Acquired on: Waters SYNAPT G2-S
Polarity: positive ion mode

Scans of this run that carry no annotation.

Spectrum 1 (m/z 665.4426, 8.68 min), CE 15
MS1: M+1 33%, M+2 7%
strong (>30%): 665.443

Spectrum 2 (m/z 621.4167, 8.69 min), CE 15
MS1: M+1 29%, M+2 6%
strong (>30%): 621.417

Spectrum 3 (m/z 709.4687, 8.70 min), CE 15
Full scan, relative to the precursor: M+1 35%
strong (>30%): 709.469
weak (<5%): 184.074

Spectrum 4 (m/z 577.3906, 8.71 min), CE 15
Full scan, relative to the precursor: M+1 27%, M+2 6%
strong (>30%): 577.391

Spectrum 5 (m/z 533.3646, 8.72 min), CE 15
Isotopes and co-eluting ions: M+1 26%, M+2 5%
strong (>30%): 533.365

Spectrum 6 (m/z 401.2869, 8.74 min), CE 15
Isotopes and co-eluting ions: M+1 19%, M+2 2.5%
strong (>30%): 401.287

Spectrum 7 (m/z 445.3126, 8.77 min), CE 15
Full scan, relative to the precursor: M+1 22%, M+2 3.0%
strong (>30%): 445.313

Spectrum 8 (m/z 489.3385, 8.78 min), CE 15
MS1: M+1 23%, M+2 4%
strong (>30%): 489.339

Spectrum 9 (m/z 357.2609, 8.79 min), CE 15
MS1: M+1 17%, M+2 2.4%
strong (>30%): 357.261

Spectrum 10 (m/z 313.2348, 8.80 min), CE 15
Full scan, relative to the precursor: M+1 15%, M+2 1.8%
strong (>30%): 313.233
weak (<5%): 240.998 223.088 229.890 253.113 261.113 133.066 158.180 147.118 253.142 263.726 156.982 128.988 187.002 239.005 211.096 295.104 206.003 119.086 163.972 195.091 225.153

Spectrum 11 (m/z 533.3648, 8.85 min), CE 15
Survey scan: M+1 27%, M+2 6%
strong (>30%): 533.365
weak (<5%): 184.076

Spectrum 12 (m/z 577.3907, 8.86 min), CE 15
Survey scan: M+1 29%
strong (>30%): 577.391
medium (5-30%): 184.074
weak (<5%): 435.310 437.314 430.919 351.304 436.319 425.073 435.297 81.033 439.311 86.097 322.673

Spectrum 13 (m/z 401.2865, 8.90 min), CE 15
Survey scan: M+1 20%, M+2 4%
strong (>30%): 401.286
weak (<5%): 269.244 131.085 197.079 364.814 392.687 365.122 398.696 361.151 174.071 198.132 281.171 368.301 163.901 289.957 331.256 284.056

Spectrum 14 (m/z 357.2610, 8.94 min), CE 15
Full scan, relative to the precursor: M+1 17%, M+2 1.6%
strong (>30%): 357.257 357.266 240.997
medium (5-30%): 342.360 145.071 225.996 102.093 190.016 258.021 312.013 314.003 198.085 181.930 130.088 227.983 314.037 196.950 242.996 184.071 210.929 283.231 178.922

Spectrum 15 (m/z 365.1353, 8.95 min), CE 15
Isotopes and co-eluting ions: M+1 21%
strong (>30%): 309.281 194.971 78.047 241.081 166.984 166.996 184.078 191.073 95.085 128.061 179.105 179.143 305.153 350.155
medium (5-30%): 173.132 192.767 175.099 246.992 269.099 269.173

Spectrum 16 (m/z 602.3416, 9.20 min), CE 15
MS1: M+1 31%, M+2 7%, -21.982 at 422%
strong (>30%): 419.276 543.268 602.341
medium (5-30%): 420.281 544.272 184.074 397.295 146.982
weak (<5%): 441.241 421.280 441.230 545.273 287.029 461.322 442.237 419.251

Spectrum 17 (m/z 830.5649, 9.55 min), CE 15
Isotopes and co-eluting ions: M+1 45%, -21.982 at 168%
strong (>30%): 184.075 647.497 830.557 771.488 830.576
medium (5-30%): 648.510 86.097 772.494 647.510 648.495 771.503 646.491 771.466 708.874 649.505 770.480 625.514 626.528 185.078 773.384 773.505 125.000

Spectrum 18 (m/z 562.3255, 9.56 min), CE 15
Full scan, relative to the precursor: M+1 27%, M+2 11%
strong (>30%): 503.252 562.324 104.107
medium (5-30%): 504.257 505.246 505.258
weak (<5%): 105.111 86.097 132.960 505.271 341.309

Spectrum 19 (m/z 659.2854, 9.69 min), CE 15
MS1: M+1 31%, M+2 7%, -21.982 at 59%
strong (>30%): 659.284 184.073
medium (5-30%): 519.404 86.098 475.342
weak (<5%): 599.331 483.469 599.306 477.354 517.351 601.307 125.000 602.587 653.917 616.344 520.401 289.176 615.322 602.300 395.313 601.290 537.348

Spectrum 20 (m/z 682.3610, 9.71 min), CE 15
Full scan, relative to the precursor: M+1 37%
strong (>30%): 337.271 184.074 311.292 625.342 501.347 499.335 297.278 625.298 638.318 501.362 593.362 509.476 407.078 682.371 556.060 312.296
medium (5-30%): 143.088 503.327 146.069 525.171 145.104 263.240

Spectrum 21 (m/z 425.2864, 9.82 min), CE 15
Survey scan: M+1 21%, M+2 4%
strong (>30%): 425.287

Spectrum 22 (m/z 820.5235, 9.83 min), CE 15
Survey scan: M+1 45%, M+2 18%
strong (>30%): 820.523 761.450
medium (5-30%): 762.451 184.073 763.454 637.453
weak (<5%): 638.461 86.097 313.273 637.465 764.453 599.503 162.957 763.429 185.078

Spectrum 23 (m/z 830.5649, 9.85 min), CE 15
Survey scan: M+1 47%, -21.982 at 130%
strong (>30%): 830.564 647.498 771.492
medium (5-30%): 648.503 184.072 772.493 649.508 770.480 625.513 86.097 773.505
weak (<5%): 648.487 184.077 146.982 646.486 646.471 339.290 649.495 646.497 625.526 645.483 672.926

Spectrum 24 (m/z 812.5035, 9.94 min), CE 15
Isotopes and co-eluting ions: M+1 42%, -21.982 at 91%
strong (>30%): 184.074
medium (5-30%): 86.097 185.076 812.502
weak (<5%): 755.496 671.493 125.001 753.441 804.556 629.427 697.447 632.508

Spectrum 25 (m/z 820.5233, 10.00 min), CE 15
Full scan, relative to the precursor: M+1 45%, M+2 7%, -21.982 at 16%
strong (>30%): 820.521 184.074 761.446 763.455 763.471
medium (5-30%): 762.452 764.470 637.440 754.539 125.000 638.449 755.540
weak (<5%): 185.075 638.468 86.097 166.063 162.957 754.519 146.980 639.473 637.460 762.361

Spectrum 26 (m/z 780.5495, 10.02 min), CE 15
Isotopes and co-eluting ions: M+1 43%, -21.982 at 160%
strong (>30%): 780.549 184.074 597.483 721.476
medium (5-30%): 598.487 722.479 575.501 146.982 125.000 86.097 576.507
weak (<5%): 599.486 599.499 723.490 185.079 465.237 723.472 185.074

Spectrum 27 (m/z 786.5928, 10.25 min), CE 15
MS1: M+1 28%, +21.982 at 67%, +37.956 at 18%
strong (>30%): 184.074
medium (5-30%): 786.594 185.078 86.096 125.000
weak (<5%): 780.549

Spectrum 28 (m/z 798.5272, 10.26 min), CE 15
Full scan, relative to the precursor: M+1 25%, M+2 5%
strong (>30%): 798.526 738.449 739.452
medium (5-30%): 740.456 738.467 184.074 739.468 737.459 737.443 796.518 796.534 576.505
weak (<5%): 741.454 575.500 162.956 614.464 86.097 613.454 577.510 742.464

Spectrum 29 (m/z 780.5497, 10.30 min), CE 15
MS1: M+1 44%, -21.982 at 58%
strong (>30%): 780.549 597.484 721.476
medium (5-30%): 598.487 722.478 575.502 146.982 576.505
weak (<5%): 599.491 723.480 465.236 184.073 577.508 441.237

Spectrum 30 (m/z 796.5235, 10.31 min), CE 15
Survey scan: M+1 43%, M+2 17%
strong (>30%): 796.523 737.450
medium (5-30%): 738.453 739.454
weak (<5%): 613.458 575.501 740.456 86.097 162.955 184.073 614.456 576.501

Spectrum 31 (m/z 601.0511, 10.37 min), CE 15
strong (>30%): 264.272 574.357
medium (5-30%): 252.270 252.263 221.930 512.474 528.666 104.049 542.337 554.563 584.222 83.084 573.566 114.104 249.744 311.203 536.140 51.018 113.932 543.273 562.669 411.259

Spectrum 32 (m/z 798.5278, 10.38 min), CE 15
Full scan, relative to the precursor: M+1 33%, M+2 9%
strong (>30%): 738.454 739.452 798.536 184.074
medium (5-30%): 740.454 796.525 737.449 86.097 576.508 721.466 614.465 737.465 185.076
weak (<5%): 162.954 543.318 763.481 392.234 692.605 780.550 95.085 424.285 622.206

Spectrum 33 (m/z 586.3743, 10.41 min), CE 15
strong (>30%): 264.265 327.806 349.181 350.235 318.837 509.296 429.296 444.203 167.075 545.278 557.212 521.330 91.080 503.293 137.138 437.171 449.318

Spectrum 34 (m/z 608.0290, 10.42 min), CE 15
strong (>30%): 167.089 65.040 479.587 133.086 120.079 578.423 327.082 265.268 400.986

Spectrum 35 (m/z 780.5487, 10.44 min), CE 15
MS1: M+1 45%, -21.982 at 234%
strong (>30%): 780.549 597.484 721.476
medium (5-30%): 722.479 598.486 575.502 146.982 576.506 184.074 599.491 598.497
weak (<5%): 723.481 86.096 465.240 466.245 577.515 738.469 758.574 758.556

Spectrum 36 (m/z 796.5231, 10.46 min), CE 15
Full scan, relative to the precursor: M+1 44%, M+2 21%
strong (>30%): 796.521 737.447
medium (5-30%): 738.451 184.073 739.452
weak (<5%): 613.448 86.096 575.497 124.999 614.451 740.459 162.957 614.464 554.337 667.381 780.550 713.714 738.230 672.189 161.943 576.493 680.789

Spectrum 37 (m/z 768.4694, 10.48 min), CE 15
strong (>30%): 184.073
medium (5-30%): 627.535 597.484 185.077 125.003 626.513 628.536 759.566 758.575 721.482 768.463 742.108 754.525 629.533 119.084 86.097 423.021 722.473
weak (<5%): 575.513 758.558 598.490 184.226

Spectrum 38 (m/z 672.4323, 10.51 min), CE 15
strong (>30%): 672.430
weak (<5%): 447.305 648.554 248.133 184.076 535.274 504.504 615.436 564.690 489.314 512.099 670.589 517.395 646.726 573.144 577.381 120.918 583.533 482.471 505.568 512.491 478.650

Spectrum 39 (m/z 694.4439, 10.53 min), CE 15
strong (>30%): 653.049 496.025 119.088 209.815 632.372 549.449 311.291 82.990
medium (5-30%): 637.345 647.254 677.992 490.240 557.423 536.801 556.449 398.690 647.621 694.442 413.146 549.477 593.281 616.724

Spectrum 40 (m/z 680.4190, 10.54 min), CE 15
strong (>30%): 625.316 671.373 320.114 442.487 670.454 445.192 586.714 676.611 572.807 663.450 386.264 641.860 662.458 161.056 493.417 661.741 556.402

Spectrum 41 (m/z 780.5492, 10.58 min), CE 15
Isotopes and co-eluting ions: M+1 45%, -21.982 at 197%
strong (>30%): 780.549 597.484 721.476
medium (5-30%): 598.488 722.478 575.501 146.982 184.073
weak (<5%): 723.484 576.501 599.491 86.097 465.231 599.503 576.513 441.236 465.239 81.070 599.479 185.079 577.511

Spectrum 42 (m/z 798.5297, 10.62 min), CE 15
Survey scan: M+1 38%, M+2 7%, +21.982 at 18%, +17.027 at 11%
strong (>30%): 184.074 798.520 798.541 738.454 739.447
medium (5-30%): 86.097 614.449 615.443 796.513 740.447 560.356 780.560 164.962 597.955 741.481 738.509 739.431 469.329 576.504 224.108 657.567 576.520

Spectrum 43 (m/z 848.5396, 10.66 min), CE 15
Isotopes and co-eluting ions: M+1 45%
strong (>30%): 597.487 780.557 780.540 721.475 781.553 184.072 782.547 781.536
medium (5-30%): 575.505 667.448 782.535 848.542 577.519 598.484 791.447 781.518 165.164 722.471 296.198 780.578 572.412 807.653

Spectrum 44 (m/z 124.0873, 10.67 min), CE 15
strong (>30%): 124.089 83.061
medium (5-30%): 76.018

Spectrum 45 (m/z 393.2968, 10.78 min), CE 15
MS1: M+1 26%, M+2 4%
strong (>30%): 393.296
medium (5-30%): 298.814 81.058 101.870
weak (<5%): 225.875 281.175 265.274 184.074 197.064 132.988 293.170 382.319 200.862 333.272 336.686 355.276 375.262 338.069 166.089 345.369 139.880 372.798

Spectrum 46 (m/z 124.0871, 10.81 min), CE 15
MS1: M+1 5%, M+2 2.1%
strong (>30%): 124.085 57.557

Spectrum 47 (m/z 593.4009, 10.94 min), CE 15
strong (>30%): 593.392 523.917 575.544 311.305 491.325 522.343
medium (5-30%): 449.245 541.870 149.965 421.256 163.151

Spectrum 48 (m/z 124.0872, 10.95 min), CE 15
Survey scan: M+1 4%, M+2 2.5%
strong (>30%): 124.085 123.092 124.305 124.076

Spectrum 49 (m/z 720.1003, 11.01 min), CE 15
strong (>30%): 720.101 597.479 677.071
medium (5-30%): 697.086 686.954 575.506 676.753 700.099 683.815 521.186 598.484 700.443 184.073 423.295 567.297 567.410 529.753 580.523 691.391 665.384 506.298 597.784

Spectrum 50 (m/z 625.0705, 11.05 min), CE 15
strong (>30%): 333.186 493.271 457.710 88.988 456.547 183.992 544.773 419.225 429.905 489.765 421.660 221.270 364.671 418.681 239.805 341.036 345.169 339.296 55.898 592.167 199.000 369.289

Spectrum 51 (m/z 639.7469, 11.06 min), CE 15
strong (>30%): 617.719 246.984 618.845 177.110 348.159 561.198 546.715 89.057 332.160 425.294 584.472 617.703 377.208 66.895 339.714 548.352 452.381 210.185 591.480 230.984 405.068 582.225

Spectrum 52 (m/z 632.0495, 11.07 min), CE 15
strong (>30%): 632.055 612.040 632.040 620.035
medium (5-30%): 92.046 612.376 436.792 587.039 423.965 493.187 543.363 397.931 536.844 552.019 469.184 375.795 468.977 533.381 584.183 271.158 450.761 391.175

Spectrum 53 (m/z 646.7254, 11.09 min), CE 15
strong (>30%): 626.727 646.723 568.027 609.755 597.514 432.314 537.249 384.233 231.137 586.198 490.291 567.438 624.085 508.275 263.256 463.248 184.070 438.292 585.293
medium (5-30%): 496.274 299.345 316.661

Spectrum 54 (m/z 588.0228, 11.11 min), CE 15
strong (>30%): 568.695 538.420 588.019 568.351 355.963 569.038 568.362 588.030 498.830 539.866 578.619 496.834 430.078 580.693 171.105 574.978 101.950 383.704 476.902 82.006 460.710 322.255

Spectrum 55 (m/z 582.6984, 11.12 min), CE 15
strong (>30%): 582.695
medium (5-30%): 553.347 240.156 572.374 573.368 469.990
weak (<5%): 180.840 356.047 305.157 401.276 138.985 91.962 496.352 362.031 440.453 551.863 273.870 417.448 462.753 208.800 466.266 578.879

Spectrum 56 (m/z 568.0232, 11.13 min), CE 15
strong (>30%): 568.023
medium (5-30%): 199.097 467.378 495.408
weak (<5%): 162.193 356.175 517.177 134.089 443.305 315.171 502.118 438.909 151.076 517.754 406.011 480.866 331.164 391.193 426.868 502.526 323.815 448.113

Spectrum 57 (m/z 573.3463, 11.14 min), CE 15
strong (>30%): 553.694 135.080 551.316 421.238 443.266 422.410 372.928 461.185 479.585 553.350 281.266 528.826 173.135 299.211 251.185 333.184 492.329 270.200 417.354
medium (5-30%): 437.227 80.080 569.057

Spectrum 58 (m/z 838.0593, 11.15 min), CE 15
strong (>30%): 184.074
medium (5-30%): 838.056 805.502 804.501 805.008 125.001 796.518 804.540 655.490 689.377 803.964 86.095 55.900 545.743 822.567 836.505 730.190 793.421 133.088 820.523
weak (<5%): 803.540 651.504

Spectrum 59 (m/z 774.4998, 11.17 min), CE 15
strong (>30%): 774.500
medium (5-30%): 184.074
weak (<5%): 86.097 717.225 603.357 619.148 731.474 451.302 519.679 321.086 770.965 746.307 302.273 519.357 765.020 158.015 590.449 730.984 745.406 100.065 255.988 422.354

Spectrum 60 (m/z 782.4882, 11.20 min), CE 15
strong (>30%): 184.074 782.485
medium (5-30%): 125.001 598.488 722.482 185.077
weak (<5%): 86.096 728.970 724.475 746.945 87.100 717.488 780.557 740.966 146.982 739.469

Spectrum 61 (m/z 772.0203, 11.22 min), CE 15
strong (>30%): 184.074
medium (5-30%): 629.546 738.468 738.967 185.079 516.124 125.000 381.739 630.317 104.106
weak (<5%): 654.559 712.383 740.453 730.486 772.029 756.578 264.232 535.235 738.953 485.346 731.985 756.562

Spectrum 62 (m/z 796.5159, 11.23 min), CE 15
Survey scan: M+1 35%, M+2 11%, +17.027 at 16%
strong (>30%): 184.075 184.069 737.446 737.465
medium (5-30%): 737.476 125.003 124.999 595.437 738.451 267.097 615.506 730.458 611.469 613.477 736.465 762.473 716.446 613.492 659.769 731.937 180.115 367.316

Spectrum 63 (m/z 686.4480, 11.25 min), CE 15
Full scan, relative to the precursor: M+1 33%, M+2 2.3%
strong (>30%): 686.446
weak (<5%): 371.243 269.018 476.417 679.332 635.129 412.892 562.382 653.294 501.823 234.921 303.993 433.443 654.251 331.130 680.695 523.495 598.551 313.269 332.677 580.029 349.712
